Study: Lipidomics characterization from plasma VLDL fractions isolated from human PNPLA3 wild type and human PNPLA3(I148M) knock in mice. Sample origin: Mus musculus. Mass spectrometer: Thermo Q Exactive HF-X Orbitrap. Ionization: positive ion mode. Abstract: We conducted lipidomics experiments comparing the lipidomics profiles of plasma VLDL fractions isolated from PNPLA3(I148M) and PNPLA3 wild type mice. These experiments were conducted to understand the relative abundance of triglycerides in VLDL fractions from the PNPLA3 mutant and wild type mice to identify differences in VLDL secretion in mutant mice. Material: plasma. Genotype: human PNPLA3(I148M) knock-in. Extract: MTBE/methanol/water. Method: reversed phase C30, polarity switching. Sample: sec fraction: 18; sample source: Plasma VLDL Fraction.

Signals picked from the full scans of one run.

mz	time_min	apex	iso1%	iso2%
748.5215	17.64	1.1e5	-	-
1027.9145	17.64	1.0e5	-	-
956.8761	17.66	1.7e5	-	-
261.2424	17.66	1.3e5	-	-
210.0851	17.66	1.1e5	-	-
919.8810	17.67	1.8e5	-	-
337.1379	17.67	1.6e5	-	-
241.0696	17.67	1.4e5	-	-
246.1202	17.67	1.2e5	-	-
265.1325	17.67	1.1e5	-	-
419.3151	17.67	1.1e5	-	-
366.1394	17.70	1.1e5	-	-
337.1605	17.71	1.4e5	-	-
341.1933	17.74	2.3e5	-	-
331.2091	17.74	1.9e5	-	-
313.9962	17.74	1.5e5	-	-
987.8458	17.74	1.5e5	-	-
219.0859	17.74	1.4e5	-	-
592.5677	17.74	1.2e5	-	-
227.2118	17.74	1.2e5	-	-
676.6030	17.76	3.2e5	54	-
732.5474	17.76	1.5e5	-	-
409.2549	17.76	1.2e5	-	-
353.1932	17.76	1.1e5	-	-
212.1758	17.76	1.1e5	-	-
213.1710	17.78	1.8e5	-	-
240.1705	17.78	1.5e5	-	-
218.1080	17.78	1.3e5	-	-
965.8649	17.78	1.3e5	-	-
517.5098	17.78	9.9e4	-	-
309.1305	17.79	1.4e5	-	-
369.3498	17.79	1.1e5	-	-
289.1166	17.79	1.1e5	-	-
716.5523	17.79	1.0e5	-	-
534.5443	17.80	1.7e5	-	-
503.4938	17.80	1.5e5	-	-
264.1811	17.80	1.4e5	-	-
309.1673	17.80	1.3e5	-	-
306.0313	17.80	1.0e5	-	-
293.1721	17.82	1.5e5	-	-
392.2878	17.82	1.2e5	-	-
320.2559	17.82	1.2e5	-	-
281.2335	17.82	1.1e5	-	-
409.1984	17.82	1.1e5	-	-
563.5335	17.83	3.6e5	-	-
801.6849	17.83	1.6e5	-	-
748.5212	17.83	1.3e5	-	-
430.3642	17.83	1.1e5	-	-
353.2298	17.83	1.0e5	-	-
542.4267	17.85	1.8e5	-	-
311.1447	17.85	1.4e5	-	-
211.0928	17.85	1.3e5	-	-
726.6115	17.86	1.3e5	-	-
243.0193	17.86	1.2e5	-	-
723.5171	17.88	1.2e5	-	-
535.5025	17.88	1.2e5	-	-
327.2017	17.88	1.2e5	-	-
271.1765	17.88	1.1e5	-	-
251.2229	17.88	1.1e5	-	-
814.7147	17.88	1.1e5	-	-
230.1751	17.88	1.0e5	-	-
497.4248	17.89	1.1e5	-	-
256.0869	17.89	1.1e5	-	-
321.2641	17.91	1.5e5	-	-
265.1773	17.91	1.2e5	-	-
668.6174	17.91	1.1e5	-	-
564.5359	17.92	1.7e5	-	-
747.5233	17.92	1.3e5	-	-
291.2537	17.92	1.3e5	-	-
671.6422	17.92	1.2e5	-	-
283.0700	17.92	1.1e5	-	-
302.2336	17.92	1.1e5	-	-
1055.9443	17.94	4.3e5	68	-
1026.9350	17.94	2.1e5	-	-
267.1929	17.94	1.3e5	-	-
245.1361	17.94	1.2e5	-	-
204.1240	17.94	1.1e5	-	-
228.1168	17.94	1.1e5	-	-
432.2382	17.94	1.0e5	-	-
323.2189	17.95	1.3e5	-	-
1011.9156	17.95	1.2e5	-	-
1052.9475	17.95	1.1e5	-	-
531.5249	17.95	1.0e5	-	-
744.5930	17.97	1.5e5	-	-
211.0927	17.97	1.3e5	-	-
228.1456	17.97	1.2e5	-	-
405.1255	17.97	1.2e5	-	-
648.6291	17.98	1.5e5	-	-
506.5130	17.98	1.4e5	-	-
211.1440	17.98	1.4e5	-	-
987.8457	17.98	1.2e5	-	-
409.1980	17.98	1.2e5	-	-
258.1561	18.00	1.5e5	-	-
637.6246	18.00	1.4e5	-	-
364.3054	18.00	1.3e5	-	-
224.8999	18.00	1.3e5	-	-
222.1347	18.01	1.6e5	-	-
233.1535	18.01	1.3e5	-	-
340.3322	18.01	1.3e5	-	-
248.1866	18.01	1.3e5	-	-
335.2189	18.01	1.2e5	-	-
242.0347	18.01	1.1e5	-	-
723.5189	18.01	1.0e5	-	-
214.0499	18.03	1.9e5	-	-
496.3850	18.03	1.2e5	-	-
703.5403	18.03	1.1e5	-	-
217.1196	18.03	1.0e5	-	-
297.1670	18.04	1.6e5	-	-
297.2034	18.04	1.5e5	-	-
212.1757	18.04	1.4e5	-	-
270.1559	18.04	1.3e5	-	-
266.1475	18.06	1.5e5	-	-
381.3404	18.06	1.4e5	-	-
414.2696	18.06	1.4e5	-	-
210.0985	18.06	1.3e5	-	-
279.1574	18.06	1.3e5	-	-
293.1721	18.06	1.3e5	-	-
265.1773	18.06	1.0e5	-	-
282.1175	18.07	1.4e5	-	-
328.2846	18.07	1.1e5	-	-
378.3210	18.09	1.6e5	-	-
286.2376	18.09	1.3e5	-	-
466.3749	18.10	1.1e5	-	-
697.6614	18.11	1.5e5	-	-
719.6455	18.13	4.5e5	43	-
714.6883	18.14	2.4e5	-	-
266.1475	18.16	1.4e5	-	-
321.2036	18.16	1.4e5	-	-
341.2299	18.16	1.4e5	-	-
251.1253	18.16	1.4e5	-	-
801.4949	18.16	1.3e5	-	-
243.0193	18.16	1.2e5	-	-
732.5471	18.16	1.2e5	-	-
557.4458	18.16	1.1e5	-	-
364.3054	18.17	1.4e5	-	-
770.6901	18.17	1.4e5	-	-
266.1384	18.17	1.2e5	-	-
337.1601	18.17	1.2e5	-	-
497.4245	18.17	1.2e5	-	-
373.1832	18.17	1.1e5	-	-
476.3069	18.17	1.1e5	-	-
201.1234	18.17	1.1e5	-	-
372.2802	18.19	1.7e5	-	-
281.2335	18.19	1.4e5	-	-
288.1300	18.19	1.2e5	-	-
281.1598	18.19	1.0e5	-	-
668.6181	18.20	1.5e5	-	-
716.5527	18.20	1.3e5	-	-
248.1868	18.20	1.1e5	-	-
390.2980	18.22	1.3e5	-	-
360.3237	18.22	1.2e5	-	-
814.7150	18.22	1.2e5	-	-
328.2846	18.23	1.0e5	-	-
531.5252	18.26	1.2e5	-	-
335.2190	18.26	1.1e5	-	-
713.6565	18.28	1.6e5	-	-
204.1240	18.28	1.4e5	-	-
343.1537	18.28	1.2e5	-	-
240.1080	18.28	1.0e5	-	-
333.2397	18.29	1.3e5	-	-
307.1879	18.29	1.1e5	-	-
349.2344	18.29	1.0e5	-	-
533.5409	18.31	4.2e5	-	-
245.1721	18.31	1.6e5	-	-
409.1982	18.31	1.5e5	-	-
341.1569	18.31	1.4e5	-	-
216.1457	18.31	1.0e5	-	-
430.3644	18.31	9.9e4	-	-
513.4198	18.32	1.5e5	-	-
432.2382	18.32	1.2e5	-	-
261.1961	18.32	1.2e5	-	-
716.6334	18.32	9.9e4	-	-
667.6632	18.33	1.2e5	-	-
337.1602	18.33	1.1e5	-	-
1000.9024	18.35	9.9e4	-	-
815.7000	18.36	3.3e5	54	-
263.1866	18.36	1.3e5	-	-
271.1765	18.36	1.2e5	-	-
243.0194	18.36	1.2e5	-	-
213.0869	18.38	2.3e5	-	-
281.2335	18.38	1.4e5	-	-
226.0121	18.38	1.2e5	-	-
251.1253	18.38	1.2e5	-	-
407.3350	18.38	1.1e5	-	-
210.0850	18.39	1.4e5	-	-
240.1899	18.39	1.3e5	-	-
228.1456	18.39	1.3e5	-	-
315.1225	18.39	1.1e5	-	-
246.1203	18.41	1.4e5	-	-
264.1811	18.41	1.2e5	-	-
210.0985	18.41	1.1e5	-	-
564.5360	18.41	1.1e5	-	-
557.4459	18.42	1.3e5	-	-
267.1930	18.44	1.3e5	-	-
354.2849	18.44	1.1e5	-	-
476.3068	18.44	1.0e5	-	-
413.3237	18.45	1.3e5	-	-
1026.9307	18.47	2.9e5	79	-
420.3319	18.47	1.5e5	-	-
270.1560	18.47	1.1e5	-	-
541.4511	18.47	1.1e5	-	-
1052.9473	18.48	2.6e5	-	-
1011.9180	18.48	2.4e5	-	-
726.6112	18.48	1.4e5	-	-
224.8976	18.48	1.3e5	-	-
562.5757	18.48	1.2e5	-	-
329.1569	18.48	1.1e5	-	-
366.1395	18.48	1.1e5	-	-
605.5996	18.50	2.6e5	50	-
307.2490	18.50	1.6e5	-	-
262.1132	18.50	1.5e5	-	-
392.2879	18.50	1.4e5	-	-
785.6879	18.50	1.2e5	-	-
278.1602	18.50	1.2e5	-	-
703.5400	18.50	1.1e5	-	-
274.2014	18.50	1.1e5	-	-
406.2931	18.50	1.0e5	-	-
679.6352	18.51	1.6e5	-	-
235.1915	18.51	1.4e5	-	-
746.6616	18.51	1.4e5	-	-
466.3753	18.51	1.2e5	-	-
211.1441	18.51	1.1e5	-	-
261.2424	18.53	1.4e5	-	-
215.1755	18.53	1.4e5	-	-
278.2691	18.53	1.2e5	-	-
665.5994	18.54	2.0e5	-	-
430.3642	18.54	1.5e5	-	-
429.3188	18.54	1.3e5	-	-
343.1537	18.54	1.1e5	-	-
365.1923	18.57	1.5e5	-	-
201.1234	18.57	1.3e5	-	-
210.0985	18.57	1.3e5	-	-
341.1570	18.57	1.2e5	-	-
289.1167	18.57	1.1e5	-	-
259.1518	18.57	9.9e4	-	-
265.1325	18.58	1.5e5	-	-
335.9781	18.58	1.2e5	-	-
217.1197	18.58	1.1e5	-	-
337.1603	18.58	1.1e5	-	-
499.4039	18.58	1.1e5	-	-
294.2277	18.58	1.0e5	-	-
496.3850	18.60	1.5e5	-	-
373.1833	18.60	1.4e5	-	-
282.1176	18.60	1.3e5	-	-
272.1856	18.60	1.3e5	-	-
476.3071	18.60	1.2e5	-	-
320.2558	18.60	1.2e5	-	-
339.2141	18.61	1.6e5	-	-
251.1254	18.61	1.3e5	-	-
283.0701	18.61	1.0e5	-	-
321.2397	18.63	1.3e5	-	-
281.1598	18.63	1.2e5	-	-
1017.8949	18.64	1.6e5	-	-
271.1765	18.64	1.4e5	-	-
535.5026	18.64	1.3e5	-	-
343.2457	18.66	1.5e5	-	-
315.1226	18.66	1.5e5	-	-
240.1900	18.66	1.4e5	-	-
716.5520	18.66	1.0e5	-	-
761.6729	18.69	1.2e5	-	-
270.1559	18.69	1.0e5	-	-
278.1601	18.72	1.3e5	-	-
497.4246	18.72	1.2e5	-	-
617.6354	18.72	1.2e5	-	-
210.1601	18.73	1.6e5	-	-
243.0194	18.73	1.6e5	-	-
335.2191	18.73	1.5e5	-	-
216.1457	18.73	1.4e5	-	-
413.3238	18.73	1.1e5	-	-
248.1868	18.74	1.3e5	-	-
245.1361	18.74	1.3e5	-	-
353.2297	18.74	1.0e5	-	-
421.3519	18.76	1.6e5	-	-
343.1538	18.76	1.5e5	-	-
637.6250	18.76	1.5e5	-	-
321.2643	18.76	1.5e5	-	-
549.5366	18.76	1.3e5	-	-
660.6099	18.76	1.2e5	-	-
285.1921	18.76	1.1e5	-	-
432.2385	18.76	1.1e5	-	-
215.1390	18.76	1.0e5	-	-
240.1531	18.77	1.5e5	-	-
277.2021	18.77	1.5e5	-	-
453.3983	18.77	1.4e5	-	-
606.6022	18.77	1.3e5	-	-
337.1603	18.77	1.2e5	-	-
224.8990	18.79	1.2e5	-	-
341.2299	18.79	1.0e5	-	-
647.5593	18.80	1.8e5	-	-
341.1572	18.80	1.5e5	-	-
293.1722	18.82	1.4e5	-	-
216.1595	18.82	1.3e5	-	-
305.1573	18.82	1.2e5	-	-
274.2015	18.82	1.0e5	-	-
477.4782	18.83	1.7e5	-	-
212.1758	18.83	1.6e5	-	-
430.3641	18.83	1.5e5	-	-
279.1576	18.83	1.4e5	-	-
646.5932	18.83	1.3e5	-	-
384.3473	18.85	1.8e5	-	-
327.2020	18.85	1.1e5	-	-
341.1117	18.86	1.4e5	-	-
510.4031	18.86	1.4e5	-	-
360.3238	18.86	1.3e5	-	-
429.3188	18.86	1.3e5	-	-
211.0928	18.86	1.2e5	-	-
267.1438	18.86	1.2e5	-	-
476.3068	18.86	1.2e5	-	-
746.6616	18.88	1.1e5	-	-
263.1493	18.89	1.7e5	-	-
717.6142	18.91	1.9e5	-	-
261.1962	18.91	1.4e5	-	-
354.2850	18.91	1.3e5	-	-
258.1561	18.91	1.3e5	-	-
392.2879	18.92	1.3e5	-	-
483.2720	18.92	1.2e5	-	-
283.0701	18.92	1.1e5	-	-
452.3582	18.93	1.6e5	-	-
814.7151	18.93	1.4e5	-	-
217.1196	18.93	1.2e5	-	-
245.1722	18.93	1.2e5	-	-
499.4039	18.93	1.1e5	-	-
225.1961	18.93	1.1e5	-	-
335.9783	18.93	1.0e5	-	-
760.8639	18.95	2.1e5	-	-
286.2377	18.96	1.3e5	-	-
293.2086	18.96	1.3e5	-	-
240.1080	18.96	1.3e5	-	-
220.1058	18.96	1.2e5	-	-
220.9347	18.96	1.1e5	-	-
309.1672	18.98	1.5e5	-	-
228.1169	18.98	1.3e5	-	-
311.1447	18.98	1.2e5	-	-
321.2643	18.99	1.4e5	-	-
243.0194	18.99	1.1e5	-	-
766.7171	19.01	1.4e5	-	-
341.1570	19.01	1.3e5	-	-
295.2242	19.01	1.3e5	-	-
201.1234	19.01	1.1e5	-	-
282.1175	19.02	1.8e5	-	-
240.1899	19.02	1.3e5	-	-
761.6725	19.02	1.3e5	-	-
321.2036	19.02	1.3e5	-	-
235.1178	19.02	1.1e5	-	-
229.1913	19.02	1.0e5	-	-
311.2078	19.02	1.0e5	-	-
659.6044	19.04	2.1e5	-	-
323.2190	19.04	1.7e5	-	-
337.1605	19.04	1.4e5	-	-
740.5785	19.04	1.3e5	-	-
329.1569	19.04	1.3e5	-	-
801.4947	19.04	1.3e5	-	-
251.2230	19.04	1.2e5	-	-
381.3406	19.04	1.2e5	-	-
216.1457	19.04	1.1e5	-	-
438.2272	19.04	1.0e5	-	-
230.1238	19.05	3.9e5	-	-
222.1712	19.05	1.1e5	-	-
302.2337	19.05	1.1e5	-	-
518.2600	19.05	1.1e5	-	-
338.2174	19.07	1.9e5	-	-
414.2697	19.07	1.8e5	-	-
365.1925	19.07	1.5e5	-	-
263.1866	19.07	1.5e5	-	-
297.2034	19.07	1.3e5	-	-
785.6882	19.07	1.3e5	-	-
341.1117	19.07	1.2e5	-	-
1071.9391	19.07	1.2e5	-	-
241.1547	19.07	1.1e5	-	-
230.1751	19.07	1.1e5	-	-
341.2300	19.07	1.0e5	-	-
240.1808	19.07	1.0e5	-	-
222.1348	19.08	1.5e5	-	-
497.4247	19.08	1.3e5	-	-
233.1536	19.10	1.3e5	-	-
751.6330	19.11	1.7e5	-	-
210.0852	19.11	1.4e5	-	-
264.1811	19.13	1.5e5	-	-
211.1441	19.13	1.3e5	-	-
496.3851	19.13	1.3e5	-	-
281.1597	19.14	1.4e5	-	-
364.3054	19.14	1.4e5	-	-
210.0984	19.14	1.2e5	-	-
700.6061	19.15	3.9e5	-	-
281.1722	19.15	1.5e5	-	-
243.0195	19.15	1.5e5	-	-
659.5146	19.15	1.2e5	-	-
282.1919	19.15	1.1e5	-	-
295.1513	19.15	1.1e5	-	-
535.5025	19.15	1.1e5	-	-
247.1549	19.15	1.1e5	-	-
591.5651	19.17	3.4e5	-	-
995.9120	19.17	2.9e5	63	-
549.5364	19.17	1.2e5	-	-
1017.8941	19.18	3.6e5	59	-
419.3148	19.18	1.3e5	-	-
360.3238	19.18	1.3e5	-	-
367.1709	19.18	1.2e5	-	-
429.3189	19.18	1.2e5	-	-
453.3982	19.20	1.8e5	-	-
